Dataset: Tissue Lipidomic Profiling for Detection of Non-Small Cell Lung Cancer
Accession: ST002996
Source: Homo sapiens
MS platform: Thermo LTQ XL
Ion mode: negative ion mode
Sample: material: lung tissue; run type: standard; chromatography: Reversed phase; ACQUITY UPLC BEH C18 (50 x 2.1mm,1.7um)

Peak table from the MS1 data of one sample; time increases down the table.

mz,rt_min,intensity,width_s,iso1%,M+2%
180.0297,10.43,2.8e4,26,-,-
415.9256,10.43,2.7e4,16,-,-
323.0602,10.43,2.6e4,13,-,-
134.0237,10.43,2.1e4,11,-,-
164.8353,10.43,2.0e4,8,-,-
343.1245,10.43,1.9e4,20,-,-
248.9556,10.43,1.9e4,8,-,-
170.0463,10.45,3.3e4,47,-,-
153.0184,10.45,2.9e4,87,-,-
439.0768,10.45,2.4e4,9,-,-
249.0783,10.45,2.1e4,11,-,-
458.1104,10.47,3.8e4,214,-,-
224.9991,10.47,3.6e4,225,-,-
185.9682,10.47,3.0e4,56,-,-
181.1375,10.47,2.2e4,21,-,-
537.1082,10.49,4.0e4,35,-,-
369.1215,10.49,3.1e4,52,-,-
302.8198,10.49,3.1e4,7,-,-
331.9729,10.49,2.4e4,12,-,-
159.9748,10.49,2.2e4,14,-,-
808.9910,10.49,2.2e4,12,-,-
150.0300,10.51,3.2e4,227,-,-
442.9976,10.51,2.8e4,47,-,-
368.8903,10.51,2.6e4,9,-,-
253.0930,10.51,1.9e4,24,-,-
298.9578,10.51,1.9e4,8,-,-
208.0624,10.53,2.3e4,8,-,-
331.0663,10.53,2.3e4,8,-,-
221.0298,10.53,2.1e4,34,-,-
215.0571,10.53,2.1e4,7,-,-
411.1263,10.53,2.0e4,9,-,-
333.9388,10.55,2.3e4,26,-,-
374.9073,10.55,2.3e4,8,-,-
357.0988,10.55,2.0e4,14,-,-
143.0704,10.57,3.1e4,12,-,-
139.0028,10.57,3.0e4,60,-,-
345.0620,10.57,3.0e4,47,-,-
193.0293,10.57,2.8e4,39,-,-
683.1226,10.57,2.3e4,14,-,-
514.8942,10.57,1.9e4,12,-,-
219.0673,10.57,1.7e4,9,-,-
325.9559,10.57,1.6e4,8,-,-
143.0352,10.59,4.1e4,14,-,-
211.8823,10.59,3.1e4,99,-,-
134.0461,10.59,2.7e4,39,-,-
145.0509,10.61,4.9e4,16,-,-
295.0476,10.61,3.8e4,61,-,-
149.0235,10.61,3.5e4,151,-,-
166.0139,10.61,3.3e4,38,-,-
164.8353,10.61,2.9e4,5,-,-
173.0350,10.61,2.4e4,50,-,-
216.9970,10.61,2.3e4,8,-,-
294.9531,10.61,2.1e4,11,-,-
196.9100,10.61,2.1e4,18,-,-
353.9549,10.62,3.8e4,13,-,-
528.0859,10.62,3.4e4,13,-,-
524.0934,10.62,3.1e4,33,-,-
199.8494,10.62,3.0e4,64,-,-
127.0026,10.62,2.7e4,41,-,-
185.0817,10.62,2.7e4,77,-,-
251.0232,10.62,2.6e4,46,-,-
266.0399,10.62,2.2e4,9,-,-
170.0716,10.62,1.9e4,15,-,-
724.9119,10.62,1.8e4,7,-,-
435.0764,10.64,3.1e4,56,-,-
159.0555,10.64,2.6e4,16,-,-
290.0399,10.64,2.5e4,20,-,-
471.9841,10.66,3.9e4,14,-,-
191.0456,10.66,3.2e4,27,-,-
178.9931,10.66,3.1e4,67,-,-
363.0104,10.66,2.9e4,12,-,-
728.5329,10.66,2.6e4,21,-,-
241.0930,10.66,2.3e4,12,-,-
225.0413,10.66,2.3e4,13,-,-
278.0936,10.66,2.2e4,13,-,-
399.9606,10.66,1.9e4,11,-,-
219.0522,10.68,2.7e4,9,-,-
187.0256,10.68,2.6e4,25,-,-
310.0901,10.68,1.9e4,12,-,-
234.1581,10.68,1.8e4,6,-,-
212.9106,10.70,4.0e4,44,-,-
415.1099,10.70,2.5e4,33,-,-
224.0574,10.70,2.1e4,9,-,-
343.1246,10.70,1.9e4,11,-,-
505.0993,10.70,1.6e4,11,-,-
113.7761,10.70,1.5e4,7,-,-
548.1505,10.72,4.4e4,54,-,-
196.0511,10.72,2.9e4,9,-,-
219.0090,10.72,2.5e4,13,-,-
377.0991,10.72,2.5e4,15,-,-
377.9115,10.72,2.5e4,9,-,-
125.8989,10.72,2.1e4,8,-,-
210.0419,10.72,2.1e4,6,-,-
808.6318,10.72,2.0e4,8,-,-
405.9064,10.72,1.6e4,11,-,-
165.9053,10.74,4.7e4,88,-,-
180.0298,10.74,3.1e4,41,-,-
295.0131,10.74,3.1e4,29,-,-
201.0776,10.74,2.8e4,26,-,-
186.1130,10.74,2.4e4,8,-,-
700.9088,10.74,2.3e4,12,-,-
145.0508,10.76,5.5e4,21,-,-
212.0574,10.76,2.9e4,11,-,-
221.8004,10.76,2.9e4,7,-,-
258.9517,10.76,2.7e4,29,-,-
227.0574,10.76,2.5e4,11,-,-
175.0506,10.76,2.3e4,6,-,-
294.1797,10.78,4.2e4,13,-,-
162.0665,10.78,3.6e4,73,-,-
135.0441,10.78,3.0e4,55,-,-
368.8900,10.78,2.9e4,6,-,-
366.9406,10.78,2.2e4,8,-,-
310.1321,10.78,2.0e4,11,-,-
164.0458,10.80,4.7e4,146,-,-
143.0352,10.80,3.9e4,15,-,-
216.0071,10.80,3.6e4,179,-,-
151.0504,10.80,3.0e4,44,-,-
177.0187,10.80,2.4e4,72,-,-
226.9659,10.80,2.3e4,26,-,-
265.9511,10.80,1.9e4,14,-,-
163.0393,10.82,2.9e4,67,-,-
298.9577,10.82,1.9e4,15,-,-
191.0568,10.82,1.8e4,9,-,-
134.0237,10.82,1.5e4,11,-,-
381.0880,10.84,2.1e4,26,-,-
190.0253,10.84,2.1e4,12,-,-
182.9880,10.84,2.1e4,12,-,-
395.9090,10.84,1.7e4,9,-,-
292.0555,10.86,4.0e4,45,-,-
249.0784,10.86,2.8e4,11,-,-
213.0776,10.86,2.1e4,22,-,-
248.9553,10.86,2.0e4,14,-,-
326.1882,10.86,1.7e4,12,-,-
251.0575,10.86,1.6e4,15,-,-
164.8354,10.88,5.2e4,8,-,-
289.0126,10.88,3.5e4,80,-,-
252.0389,10.88,3.2e4,46,-,-
205.9184,10.88,1.9e4,11,-,-
124.9981,10.90,3.2e4,56,-,-
302.8201,10.90,2.7e4,21,-,-
331.9730,10.90,2.5e4,24,-,-
505.0992,10.90,2.4e4,9,-,-
143.0704,10.90,2.0e4,6,-,-
241.0929,10.92,3.0e4,16,-,-
367.2649,10.92,2.7e4,18,-,-
221.0466,10.92,2.3e4,22,-,-
291.0341,10.92,2.3e4,32,-,-
198.0668,10.92,2.2e4,12,-,-
555.1196,10.92,1.7e4,9,-,-
528.0859,10.94,2.7e4,44,-,-
728.5335,10.94,2.5e4,33,-,-
167.9850,10.94,2.4e4,32,-,-
124.0141,10.94,2.3e4,11,-,-
216.9971,10.94,2.0e4,15,-,-
700.9091,10.96,3.2e4,24,-,-
173.0350,10.96,2.7e4,13,-,-
208.0624,10.96,2.6e4,16,-,-
170.0716,10.96,2.5e4,14,-,-
102.9555,10.96,2.4e4,18,-,-
198.9661,10.96,1.7e4,11,-,-
187.0255,10.98,2.9e4,15,-,-
224.0576,10.98,2.6e4,14,-,-
366.9405,10.98,2.4e4,5,-,-
123.0552,10.98,2.3e4,8,-,-
134.0461,10.98,2.1e4,9,-,-
189.0412,10.98,2.1e4,18,-,-
221.0298,10.98,1.9e4,13,-,-
606.1025,10.98,1.8e4,11,-,-
360.9542,10.98,1.8e4,12,-,-
161.8932,11.00,3.0e4,98,-,-
135.9699,11.00,2.4e4,14,-,-
286.9701,11.00,2.1e4,12,-,-
387.0105,11.00,1.8e4,7,-,-
439.0767,11.02,2.6e4,19,-,-
452.9237,11.02,2.4e4,31,-,-
166.9236,11.02,2.2e4,14,-,-
326.8661,11.04,3.4e4,172,-,-
204.0299,11.04,3.3e4,9,-,-
219.0519,11.04,3.0e4,32,-,-
201.1128,11.04,2.6e4,25,-,-
245.0710,11.04,2.2e4,16,-,-
189.8883,11.04,2.1e4,11,-,-
545.0693,11.04,2.1e4,22,-,-
196.9101,11.04,1.6e4,6,-,-
223.7981,11.06,3.3e4,40,-,-
257.8423,11.06,2.5e4,28,-,-
170.0464,11.06,2.1e4,9,-,-
363.0103,11.06,2.0e4,7,-,-
309.1745,11.08,3.7e4,121,-,-
307.0670,11.08,2.6e4,34,-,-
257.9683,11.08,2.5e4,21,-,-
409.0848,11.08,2.2e4,15,-,-
357.9533,11.08,2.1e4,20,-,-
222.0417,11.08,2.0e4,11,-,-
223.0454,11.08,1.9e4,9,-,-
187.0143,11.08,1.7e4,7,-,-
176.0458,11.10,4.2e4,144,-,-
337.2060,11.10,3.0e4,14,-,-
212.0574,11.10,2.9e4,13,-,-
232.9147,11.10,2.4e4,14,-,-
121.9428,11.10,2.3e4,13,-,-
795.5638,11.10,2.1e4,20,-,-
152.0637,11.11,3.4e4,76,-,-
327.0716,11.11,3.0e4,15,-,-
184.8891,11.11,2.7e4,26,-,-
187.0373,11.11,2.7e4,21,-,-
295.0130,11.11,2.5e4,11,-,-
323.0601,11.11,2.4e4,33,-,-
266.0397,11.11,2.3e4,11,-,-
145.0507,11.13,5.4e4,13,-,-
164.8353,11.13,2.6e4,12,-,-
483.0976,11.13,2.0e4,15,-,-
202.0617,11.13,1.9e4,13,-,-
165.0297,11.13,1.8e4,7,-,-
487.0270,11.15,4.0e4,12,-,-
192.8899,11.15,2.4e4,8,-,-
555.1190,11.15,1.8e4,9,-,-
153.0296,11.17,3.4e4,249,-,-
306.9382,11.17,3.2e4,44,-,-
124.0393,11.17,3.1e4,40,-,-
191.0456,11.17,3.0e4,19,-,-
250.0447,11.17,3.0e4,59,-,-
169.0863,11.17,2.8e4,26,-,-
262.9784,11.17,2.7e4,29,-,-
683.2263,11.17,2.5e4,38,-,-
143.0704,11.17,2.5e4,11,-,-
377.0990,11.17,2.4e4,13,-,-
255.0723,11.17,2.2e4,22,-,-
237.0782,11.17,2.0e4,13,-,-
387.0108,11.17,1.7e4,11,-,-
321.0618,11.17,1.6e4,9,-,-
147.0297,11.19,3.0e4,22,-,-
285.9675,11.19,2.8e4,73,-,-
225.0615,11.19,2.3e4,15,-,-
181.1376,11.19,2.1e4,29,-,-
213.0414,11.19,2.0e4,6,-,-
271.0454,11.19,1.8e4,7,-,-
221.0821,11.19,1.7e4,22,-,-
143.0350,11.21,3.7e4,21,-,-
153.0184,11.21,2.7e4,62,-,-
103.0388,11.21,2.7e4,36,-,-
178.9483,11.21,2.7e4,15,-,-
193.0293,11.21,2.6e4,26,-,-
186.1129,11.21,2.6e4,22,-,-
175.0506,11.21,2.6e4,34,-,-
415.1099,11.21,2.6e4,21,-,-
166.0139,11.21,2.5e4,28,-,-
307.1455,11.21,2.2e4,16,-,-
148.0143,11.21,2.2e4,9,-,-
214.0619,11.21,1.9e4,16,-,-
182.9206,11.21,1.9e4,14,-,-
252.8451,11.23,4.8e4,60,-,-
249.0784,11.23,2.8e4,12,-,-
191.0568,11.23,1.7e4,12,-,-
219.8784,11.23,1.6e4,14,-,-
145.0509,11.25,5.7e4,9,-,-
127.0372,11.25,2.6e4,33,-,-
515.0583,11.25,2.5e4,28,-,-
183.0041,11.25,2.0e4,5,-,-
221.0299,11.25,1.7e4,12,-,-
295.0823,11.27,3.4e4,32,-,-
258.9517,11.27,3.2e4,45,-,-
248.9555,11.27,2.6e4,25,-,-
224.0574,11.27,2.4e4,14,-,-
181.0051,11.27,2.3e4,6,-,-
198.0667,11.27,2.2e4,9,-,-
127.0025,11.29,3.7e4,40,-,-
367.2648,11.29,3.1e4,38,-,-
201.1127,11.29,2.0e4,11,-,-
157.0109,11.31,4.1e4,140,-,-
439.0766,11.31,3.0e4,25,-,-
724.9113,11.31,2.6e4,33,-,-
683.1217,11.31,2.5e4,13,-,-
197.0826,11.31,2.4e4,13,-,-
204.0299,11.31,2.1e4,6,-,-
179.0350,11.31,1.7e4,6,-,-
537.1080,11.33,4.3e4,81,-,-
205.0512,11.33,1.8e4,8,-,-
271.2283,11.35,3.4e4,78,-,-
185.0815,11.35,2.7e4,42,-,-
363.0102,11.35,2.5e4,13,-,-
437.0420,11.35,2.4e4,21,-,-
290.0398,11.35,2.3e4,25,-,-
220.0625,11.35,2.1e4,9,-,-
225.0778,11.35,1.6e4,9,-,-
143.0352,11.37,4.8e4,16,-,-
112.9980,11.37,3.1e4,38,-,-
325.9558,11.37,2.6e4,66,-,-
215.0570,11.37,2.6e4,36,-,-
328.8644,11.37,1.9e4,16,-,-
327.0717,11.37,1.9e4,12,-,-
615.1342,11.39,3.9e4,52,-,-
259.9340,11.39,3.0e4,55,-,-
539.0540,11.39,2.9e4,31,-,-
295.0131,11.39,2.9e4,35,-,-
130.0499,11.39,1.7e4,21,-,-
211.0621,11.41,3.9e4,18,-,-
196.0511,11.41,3.6e4,113,-,-
100.9323,11.41,2.9e4,21,-,-
171.1019,11.41,2.5e4,15,-,-
308.0406,11.41,2.3e4,11,-,-
221.0298,11.41,2.2e4,20,-,-
126.9063,11.41,2.2e4,8,-,-
253.0930,11.41,2.1e4,7,-,-
271.9573,11.43,3.6e4,19,-,-
471.9838,11.43,3.2e4,52,-,-
219.0519,11.43,2.8e4,9,-,-
168.0560,11.43,2.6e4,118,-,-
219.0089,11.43,2.5e4,35,-,-
302.8201,11.43,2.3e4,36,-,-
135.0302,11.43,1.9e4,11,-,-
286.9702,11.45,2.5e4,11,-,-
160.0144,11.45,2.5e4,85,-,-
266.0398,11.45,2.2e4,12,-,-
159.0192,11.47,3.7e4,79,-,-
295.0823,11.47,3.7e4,19,-,-
201.0776,11.47,2.9e4,9,-,-
607.0432,11.47,2.9e4,27,-,-
158.8923,11.47,2.8e4,34,-,-
206.0715,11.47,2.8e4,15,-,-
262.9787,11.47,2.7e4,18,-,-
342.1292,11.47,2.3e4,39,-,-
247.8099,11.47,2.2e4,19,-,-
195.0504,11.47,2.0e4,11,-,-
591.0777,11.49,4.1e4,14,-,-
110.0235,11.49,3.1e4,18,-,-
368.8901,11.49,2.7e4,13,-,-
173.0350,11.49,2.6e4,80,-,-
142.0499,11.49,2.1e4,24,-,-
683.1216,11.49,2.1e4,5,-,-
121.0032,11.51,3.3e4,118,-,-
707.1839,11.51,3.1e4,27,-,-
198.0409,11.51,1.9e4,16,-,-
306.9196,11.53,3.3e4,218,-,-
190.0616,11.53,2.8e4,25,-,-
534.9234,11.53,2.5e4,13,-,-
143.0703,11.53,2.3e4,13,-,-
225.0415,11.53,1.9e4,20,-,-
135.0440,11.53,1.8e4,6,-,-
181.0627,11.55,4.9e4,78,-,-
222.8780,11.55,3.2e4,49,-,-
135.9699,11.55,2.4e4,9,-,-
166.0402,11.55,2.3e4,20,-,-
182.9880,11.55,2.2e4,12,-,-
317.0507,11.57,4.7e4,76,-,-
147.0272,11.57,4.0e4,86,-,-
136.0142,11.57,3.7e4,16,-,-
362.9413,11.57,3.1e4,105,-,-
221.1545,11.57,2.9e4,13,-,-
193.0512,11.57,2.7e4,22,-,-
226.9659,11.57,2.5e4,29,-,-
310.1320,11.57,2.4e4,6,-,-
700.9090,11.59,2.9e4,20,-,-
280.9973,11.59,2.8e4,58,-,-
410.1003,11.59,2.2e4,15,-,-
373.1420,11.59,2.0e4,8,-,-
164.8947,11.60,2.9e4,75,-,-
209.0830,11.60,2.3e4,9,-,-
120.0443,11.60,2.0e4,7,-,-
201.0775,11.60,1.9e4,13,-,-
225.0779,11.60,1.8e4,12,-,-
143.0352,11.62,5.5e4,6,-,-
345.0619,11.62,3.4e4,31,-,-
427.1296,11.62,3.3e4,71,-,-
111.0188,11.62,3.1e4,58,-,-
178.0615,11.62,3.0e4,20,-,-
241.0930,11.62,2.7e4,33,-,-
139.0503,11.62,2.6e4,9,-,-
167.9850,11.62,2.6e4,28,-,-
330.9666,11.62,2.3e4,11,-,-
189.0411,11.62,2.0e4,8,-,-
178.9931,11.64,3.2e4,68,-,-
187.8882,11.64,2.8e4,32,-,-
515.0584,11.64,2.5e4,27,-,-
219.0520,11.64,2.4e4,12,-,-
222.0420,11.64,2.1e4,14,-,-
117.0197,11.66,2.7e4,18,-,-
124.0029,11.66,2.7e4,99,-,-
298.9575,11.66,2.3e4,11,-,-
606.1025,11.66,2.0e4,13,-,-
202.9393,11.68,2.5e4,19,-,-
232.0626,11.68,2.0e4,14,-,-
415.1101,11.70,2.9e4,5,-,-
179.9805,11.70,2.7e4,79,-,-
353.9549,11.70,2.6e4,15,-,-
331.0665,11.70,2.4e4,7,-,-
158.8923,11.70,2.2e4,25,-,-
306.9382,11.70,2.1e4,12,-,-
162.0665,11.72,3.7e4,111,-,-
191.0456,11.72,3.2e4,53,-,-
366.9406,11.72,2.9e4,29,-,-
212.0574,11.72,2.7e4,16,-,-
249.0786,11.72,2.3e4,9,-,-
175.0506,11.72,2.0e4,7,-,-
353.2008,11.72,2.0e4,11,-,-
180.9229,11.74,3.9e4,101,-,-
341.0496,11.74,3.4e4,89,-,-
180.0297,11.74,3.3e4,68,-,-
212.0462,11.74,2.7e4,27,-,-
135.0441,11.74,2.2e4,11,-,-
